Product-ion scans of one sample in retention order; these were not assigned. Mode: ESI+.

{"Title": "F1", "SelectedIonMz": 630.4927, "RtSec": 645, "mass_to_charge": [169.049, 195.062, 213.077, 221.043, 239.058, 241.067, 297.133, 313.123, 315.147, 521.307], "y": [40, 27, 36, 64, 30, 100, 39, 27, 39, 36]}

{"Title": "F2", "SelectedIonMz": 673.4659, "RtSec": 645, "mass_to_charge": [87.045, 145.102, 159.104, 333.199, 336.211, 449.217, 548.368, 561.338, 589.016, 673.466], "y": [19, 14, 15, 18, 15, 25, 15, 28, 19, 100]}

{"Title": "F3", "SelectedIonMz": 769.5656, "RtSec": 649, "mass_to_charge": [86.095, 125.095, 150.930, 184.071, 226.955, 321.130, 335.173, 524.666, 647.524, 710.508], "y": [15, 13, 13, 100, 18, 13, 14, 13, 13, 14]}

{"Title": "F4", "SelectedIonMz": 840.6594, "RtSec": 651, "mass_to_charge": [205.016, 251.091, 279.084, 284.708, 297.097, 298.103, 384.731, 409.222, 782.549, 783.563], "y": [9, 16, 36, 10, 100, 11, 9, 27, 14, 12]}

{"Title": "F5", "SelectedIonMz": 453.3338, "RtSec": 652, "mass_to_charge": [135.004, 175.044, 183.098, 187.036, 205.046, 224.252, 229.017, 239.150, 416.191, 453.334], "y": [13, 14, 11, 100, 17, 13, 12, 13, 13, 16]}

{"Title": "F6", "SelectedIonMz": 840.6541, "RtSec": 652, "mass_to_charge": [104.007, 233.023, 251.088, 279.086, 280.091, 297.096, 298.100, 315.114, 409.221, 782.566], "y": [21, 24, 24, 95, 27, 100, 55, 24, 61, 25]}

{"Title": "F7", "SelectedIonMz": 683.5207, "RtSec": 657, "mass_to_charge": [260.899, 294.098, 295.118, 495.269, 551.262, 551.312, 552.342, 607.396, 608.393, 663.448], "y": [52, 48, 81, 100, 47, 80, 82, 52, 67, 69]}

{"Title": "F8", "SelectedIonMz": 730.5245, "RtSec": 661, "mass_to_charge": [184.073, 279.086, 294.132, 297.093, 337.273, 382.224, 391.284, 392.288, 670.511, 730.521], "y": [100, 13, 27, 15, 46, 14, 25, 15, 12, 31]}

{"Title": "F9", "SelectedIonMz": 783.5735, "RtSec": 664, "mass_to_charge": [124.088, 146.981, 181.053, 184.075, 253.075, 271.085, 578.525, 599.503, 723.489, 724.506], "y": [57, 35, 29, 100, 42, 26, 33, 45, 82, 26]}

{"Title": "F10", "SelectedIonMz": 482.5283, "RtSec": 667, "mass_to_charge": [152.034, 184.884, 184.983, 226.251, 240.273, 254.284, 258.283, 450.438, 464.511, 482.529], "y": [12, 13, 13, 17, 16, 20, 13, 13, 20, 100]}

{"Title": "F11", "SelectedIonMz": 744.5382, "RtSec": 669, "mass_to_charge": [184.072, 205.083, 233.078, 251.091, 252.095, 269.102, 308.149, 687.478, 742.525, 744.540], "y": [30, 16, 16, 54, 22, 77, 13, 29, 25, 100]}

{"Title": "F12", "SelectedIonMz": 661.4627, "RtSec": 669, "mass_to_charge": [147.915, 225.073, 264.265, 288.932, 437.213, 465.094, 549.342, 550.330, 601.445, 661.463], "y": [7, 14, 10, 7, 7, 8, 29, 15, 10, 100]}

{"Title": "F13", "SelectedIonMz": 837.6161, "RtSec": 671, "mass_to_charge": [279.087, 297.097, 318.171, 346.163, 364.174, 365.175, 476.301, 772.498, 783.554, 833.552], "y": [17, 24, 17, 66, 100, 31, 19, 23, 17, 16]}

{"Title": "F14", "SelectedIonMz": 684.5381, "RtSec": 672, "mass_to_charge": [147.014, 161.061, 218.924, 225.072, 226.953, 243.090, 397.213, 459.163, 511.283, 551.346], "y": [14, 13, 14, 100, 19, 14, 13, 13, 14, 15]}

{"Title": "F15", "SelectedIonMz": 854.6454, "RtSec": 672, "mass_to_charge": [118.137, 192.073, 216.132, 253.069, 299.056, 355.061, 356.076, 445.115, 458.779, 854.645], "y": [20, 18, 17, 18, 17, 30, 19, 22, 19, 100]}

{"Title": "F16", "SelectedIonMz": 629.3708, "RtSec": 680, "mass_to_charge": [87.975, 90.980, 158.961, 259.142, 400.206, 409.269, 439.211, 558.487, 585.163, 629.372], "y": [11, 14, 12, 9, 12, 11, 9, 10, 11, 100]}

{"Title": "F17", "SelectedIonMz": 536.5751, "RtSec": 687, "mass_to_charge": [131.095, 187.906, 262.254, 263.255, 268.301, 281.052, 284.291, 346.991, 359.024, 536.578], "y": [16, 11, 43, 15, 14, 14, 18, 12, 13, 100]}

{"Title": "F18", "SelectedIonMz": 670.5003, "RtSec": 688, "mass_to_charge": [177.092, 239.091, 248.132, 277.135, 297.140, 446.252, 447.259, 558.375, 559.379, 670.502], "y": [5, 7, 6, 7, 8, 13, 7, 22, 13, 100]}

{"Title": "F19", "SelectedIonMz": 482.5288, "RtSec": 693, "mass_to_charge": [80.947, 102.088, 104.003, 226.244, 228.223, 254.282, 255.279, 464.509, 480.520, 482.525], "y": [17, 14, 14, 12, 13, 29, 11, 12, 23, 100]}

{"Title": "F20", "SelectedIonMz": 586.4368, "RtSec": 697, "mass_to_charge": [226.955, 233.021, 277.955, 283.189, 284.187, 394.461, 474.311, 475.314, 530.370, 531.393], "y": [25, 26, 24, 24, 24, 23, 100, 23, 40, 27]}

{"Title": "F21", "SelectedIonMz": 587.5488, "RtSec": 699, "mass_to_charge": [82.949, 123.080, 135.122, 162.997, 206.894, 208.891, 261.137, 293.165, 418.253, 587.546], "y": [17, 14, 17, 13, 15, 13, 14, 13, 16, 100]}

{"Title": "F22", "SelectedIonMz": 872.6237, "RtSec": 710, "mass_to_charge": [259.094, 305.103, 323.112, 324.116, 363.160, 379.165, 380.173, 757.554, 815.561, 872.619], "y": [30, 40, 100, 38, 29, 29, 41, 26, 39, 100]}

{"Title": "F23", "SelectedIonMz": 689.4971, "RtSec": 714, "mass_to_charge": [124.087, 147.014, 148.048, 202.012, 254.108, 283.143, 577.365, 686.451, 687.508, 689.494], "y": [28, 19, 20, 20, 19, 19, 25, 20, 20, 100]}

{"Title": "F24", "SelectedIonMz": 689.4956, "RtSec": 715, "mass_to_charge": [75.059, 114.066, 182.128, 202.994, 226.953, 242.930, 323.152, 577.372, 685.455, 689.494], "y": [15, 14, 14, 13, 17, 15, 14, 24, 15, 100]}

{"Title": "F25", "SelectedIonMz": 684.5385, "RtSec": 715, "mass_to_charge": [96.884, 149.066, 177.051, 178.059, 195.064, 221.044, 226.949, 239.055, 254.102, 257.066], "y": [20, 28, 29, 20, 36, 24, 27, 100, 24, 26]}

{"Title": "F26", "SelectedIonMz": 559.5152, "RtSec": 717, "mass_to_charge": [83.087, 158.962, 172.980, 198.866, 226.948, 281.323, 304.019, 402.361, 555.302, 559.512], "y": [9, 9, 9, 8, 9, 8, 9, 10, 12, 100]}

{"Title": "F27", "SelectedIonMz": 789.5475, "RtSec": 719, "mass_to_charge": [184.072, 297.094, 663.508, 670.601, 677.421, 730.537, 733.526, 786.581, 787.597, 789.547], "y": [34, 22, 15, 12, 15, 22, 11, 16, 19, 100]}

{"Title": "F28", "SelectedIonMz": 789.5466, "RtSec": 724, "mass_to_charge": [184.072, 235.099, 279.087, 280.091, 297.099, 617.408, 677.422, 786.585, 787.588, 789.547], "y": [8, 7, 12, 8, 14, 8, 6, 9, 6, 100]}

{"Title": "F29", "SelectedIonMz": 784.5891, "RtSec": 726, "mass_to_charge": [184.072, 220.066, 235.097, 279.087, 280.088, 297.095, 298.098, 336.144, 353.158, 782.563], "y": [25, 12, 14, 64, 14, 100, 12, 15, 74, 16]}

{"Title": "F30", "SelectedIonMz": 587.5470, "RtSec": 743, "mass_to_charge": [103.014, 120.989, 123.084, 178.006, 216.923, 353.317, 355.098, 459.326, 501.254, 587.547], "y": [16, 17, 16, 16, 25, 16, 16, 21, 16, 100]}

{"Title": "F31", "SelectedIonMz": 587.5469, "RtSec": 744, "mass_to_charge": [168.042, 190.921, 218.917, 226.954, 240.106, 273.874, 343.237, 399.335, 459.321, 587.548], "y": [11, 11, 15, 16, 12, 12, 12, 11, 26, 100]}

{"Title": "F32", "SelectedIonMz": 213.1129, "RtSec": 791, "mass_to_charge": [97.052, 107.067, 131.060, 132.053, 145.076, 146.083, 156.078, 158.072, 173.095, 213.114], "y": [10, 11, 12, 13, 12, 22, 10, 12, 24, 100]}

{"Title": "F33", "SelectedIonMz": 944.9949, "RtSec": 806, "mass_to_charge": [337.279, 343.315, 359.161, 360.166, 495.169, 514.966, 660.614, 688.722, 848.465, 945.001], "y": [21, 21, 19, 22, 22, 21, 22, 21, 19, 100]}

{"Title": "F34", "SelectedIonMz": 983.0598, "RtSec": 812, "mass_to_charge": [68.994, 90.989, 140.065, 159.092, 227.179, 271.950, 337.276, 371.112, 922.012, 923.019], "y": [17, 16, 15, 14, 14, 15, 16, 14, 100, 33]}

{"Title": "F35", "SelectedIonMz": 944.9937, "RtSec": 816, "mass_to_charge": [104.054, 120.094, 278.898, 391.289, 454.799, 648.414, 771.019, 826.679, 940.480, 944.999], "y": [45, 25, 32, 29, 28, 27, 27, 32, 27, 100]}

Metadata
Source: Homo sapiens
Acquired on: maXis
Study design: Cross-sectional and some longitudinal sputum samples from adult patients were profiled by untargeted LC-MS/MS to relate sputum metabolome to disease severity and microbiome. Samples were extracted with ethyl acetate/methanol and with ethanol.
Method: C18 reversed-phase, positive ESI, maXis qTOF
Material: sputum
Dataset: Cross Sectional CF Sputum Samples
MassIVE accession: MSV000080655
